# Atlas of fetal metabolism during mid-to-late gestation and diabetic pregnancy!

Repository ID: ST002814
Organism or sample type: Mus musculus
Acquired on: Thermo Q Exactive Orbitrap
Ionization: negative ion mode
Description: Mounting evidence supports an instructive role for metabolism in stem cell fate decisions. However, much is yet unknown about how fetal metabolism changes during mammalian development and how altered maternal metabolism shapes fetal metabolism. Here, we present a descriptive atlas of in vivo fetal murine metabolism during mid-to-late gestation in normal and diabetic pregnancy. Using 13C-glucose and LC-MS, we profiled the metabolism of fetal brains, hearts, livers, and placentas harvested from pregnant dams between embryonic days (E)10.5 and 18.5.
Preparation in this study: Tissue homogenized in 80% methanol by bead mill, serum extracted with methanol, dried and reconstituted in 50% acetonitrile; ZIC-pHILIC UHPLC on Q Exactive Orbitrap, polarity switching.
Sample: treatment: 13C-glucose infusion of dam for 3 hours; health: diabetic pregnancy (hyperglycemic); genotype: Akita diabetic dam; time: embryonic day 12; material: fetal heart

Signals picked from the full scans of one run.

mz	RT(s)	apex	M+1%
411.1464	634	1.8e4	-
254.8647	634	1.6e4	-
163.0752	634	8.9e3	-
158.9331	637	1.9e5	-
155.0084	637	1.2e5	-
203.0549	637	9.4e4	-
224.0189	637	6.3e4	-
192.9088	637	4.7e4	-
158.0081	637	4.2e4	-
330.0289	637	4.2e4	-
216.9177	637	3.8e4	-
86.0233	637	3.3e4	-
184.9876	637	2.8e4	-
174.9072	637	2.7e4	-
286.0029	637	2.4e4	-
270.9246	637	2.2e4	-
202.9231	637	1.3e4	-
125.0594	637	1.1e4	-
236.9110	637	1.1e4	-
278.8704	637	1.1e4	-
231.0502	637	9.0e3	-
121.0426	637	8.9e3	-
224.9053	640	7.9e4	-
182.9562	640	7.2e4	-
176.9314	640	3.2e4	-
307.9849	640	3.1e4	-
137.9391	640	2.6e4	-
264.8981	640	2.3e4	-
238.8997	640	2.3e4	-
258.8814	640	2.1e4	-
240.8795	640	1.7e4	-
242.9034	640	1.7e4	-
773.1956	640	1.4e4	-
347.9770	640	1.2e4	-
304.0315	640	8.7e3	-
130.0212	644	1.9e5	-
111.0073	644	1.1e5	-
136.0138	644	9.7e4	-
176.0181	644	8.2e4	21
131.0246	644	6.5e4	-
94.9916	644	6.5e4	-
112.0106	644	3.8e4	-
86.0314	644	2.2e4	-
354.0601	644	2.1e4	-
219.0501	644	1.7e4	-
187.0235	647	7.6e4	-
604.0681	647	7.1e4	38
237.0396	647	5.1e4	-
181.0132	647	3.0e4	-
610.0884	647	2.8e4	-
606.0744	647	2.3e4	-
607.0782	647	2.0e4	54
458.0861	647	2.0e4	-
262.0562	647	1.8e4	-
174.9458	647	1.1e4	-
366.0253	651	8.2e4	27
124.0059	651	4.3e4	-
372.0455	651	3.1e4	-
388.0074	651	1.9e4	-
369.0355	651	1.9e4	-
125.0230	651	1.6e4	-
161.9924	651	1.1e4	-
209.0081	654	2.3e5	8
154.0608	654	6.3e4	-
154.9641	654	3.7e4	-
163.0137	654	3.5e4	-
230.9903	654	2.9e4	-
207.0035	654	2.8e4	-
190.9977	654	2.1e4	-
482.9598	654	1.5e4	-
195.0501	654	1.4e4	-
442.0158	654	1.3e4	-
253.0799	654	1.3e4	-
206.9364	654	1.2e4	-
179.0087	654	9.8e3	-
207.0492	654	8.9e3	-
157.0129	658	4.3e4	-
139.9975	658	3.3e4	-
162.9591	658	3.1e4	-
215.0462	658	3.0e4	-
377.1411	658	1.9e4	-
264.9075	658	1.6e4	-
180.9511	658	1.4e4	-
238.8878	658	1.4e4	-
347.9867	658	1.1e4	-
240.8888	658	1.0e4	-
355.9999	658	9.9e3	-
222.9140	661	9.7e4	-
312.0103	661	5.5e4	-
294.9028	661	3.0e4	-
305.9934	661	2.3e4	-
249.1441	661	1.7e4	-
209.0893	661	1.7e4	-
307.9943	661	1.7e4	-
95.0236	661	1.6e4	-
154.9458	661	1.4e4	-
280.8724	661	1.1e4	-
287.9918	661	9.2e3	-
94.9915	665	7.6e4	-
118.9501	665	4.2e4	-
244.9050	665	2.6e4	-
272.9212	665	1.6e4	-
213.0028	665	1.5e4	-
128.0703	665	1.4e4	-
288.8859	665	1.4e4	-
166.0603	665	1.2e4	-
167.9429	665	1.2e4	-
312.9136	665	1.1e4	-
371.9643	665	1.1e4	-
174.9532	665	9.1e3	-
104.0339	665	9.1e3	-
406.9011	665	8.7e3	-
250.0359	668	1.2e5	16
304.0779	668	6.7e4	-
304.0601	668	5.9e4	-
224.9147	668	4.2e4	-
377.9817	668	2.3e4	-
189.1234	668	2.3e4	-
326.0594	668	1.5e4	-
173.9564	668	1.2e4	-
328.0575	668	1.2e4	-
201.9850	668	9.9e3	-
170.9956	672	1.1e5	-
172.9567	672	1.0e5	-
158.9426	672	5.4e4	-
308.0566	672	4.0e4	-
171.0735	672	3.2e4	-
198.0144	672	2.5e4	-
136.9607	672	2.4e4	-
161.0920	672	2.2e4	-
285.1537	672	1.8e4	-
178.0246	672	1.7e4	-
189.0719	672	1.7e4	-
205.0497	672	1.6e4	-
215.0638	672	1.5e4	-
189.9575	672	1.5e4	-
336.9933	672	1.4e4	-
277.0387	672	1.3e4	-
295.0367	672	1.2e4	-
187.0599	672	1.2e4	-
342.1694	672	9.2e3	-
376.9853	672	8.8e3	-
135.0648	672	8.5e3	-
206.0457	675	1.5e5	-
422.0864	675	3.6e4	-
271.0219	675	2.1e4	-
116.9815	675	1.7e4	-
126.0294	675	1.5e4	-
355.0968	675	1.5e4	-
343.0101	675	1.4e4	-
204.0040	675	1.3e4	-
209.0715	675	1.2e4	-
145.9821	675	1.0e4	-
235.1807	675	9.8e3	-
330.0385	675	9.4e3	-
169.1219	675	8.9e3	-
161.0078	679	1.2e5	-
260.1285	679	9.9e3	-
174.9167	679	8.7e3	-
223.0236	682	6.0e4	-
310.8768	682	1.5e4	-
312.9010	682	1.4e4	-
224.0191	682	1.3e4	-
166.0471	682	8.8e3	-
239.8705	686	2.0e5	-
242.8720	686	1.9e5	-
236.8695	686	1.9e5	-
162.8920	686	1.5e5	-
160.8913	686	1.0e5	-
228.9309	686	9.9e4	-
159.8925	686	9.6e4	-
156.8934	686	8.9e4	-
163.9976	686	7.7e4	-
161.8927	686	5.8e4	-
164.8941	686	5.6e4	-
158.8917	686	5.4e4	-
262.8521	686	2.6e4	-
241.8693	686	2.0e4	-
259.8524	686	1.7e4	-
318.8473	686	1.7e4	-
235.8707	686	1.6e4	-
256.8533	686	1.5e4	-
260.8513	686	1.4e4	-
184.8743	686	1.3e4	-
258.8516	686	1.2e4	-
243.8715	686	1.1e4	-
302.8443	686	1.1e4	-
264.8541	686	1.1e4	-
415.9907	686	8.6e3	-
316.8466	689	1.7e4	-
367.2339	689	1.5e4	-
315.8475	689	1.4e4	-
166.0308	689	1.3e4	-
327.9841	689	9.7e3	-
312.8484	689	9.6e3	-
314.8466	689	8.8e3	-
296.8457	689	8.8e3	-
183.0281	692	4.2e4	-
429.2340	692	1.6e4	-
127.0134	692	1.4e4	-
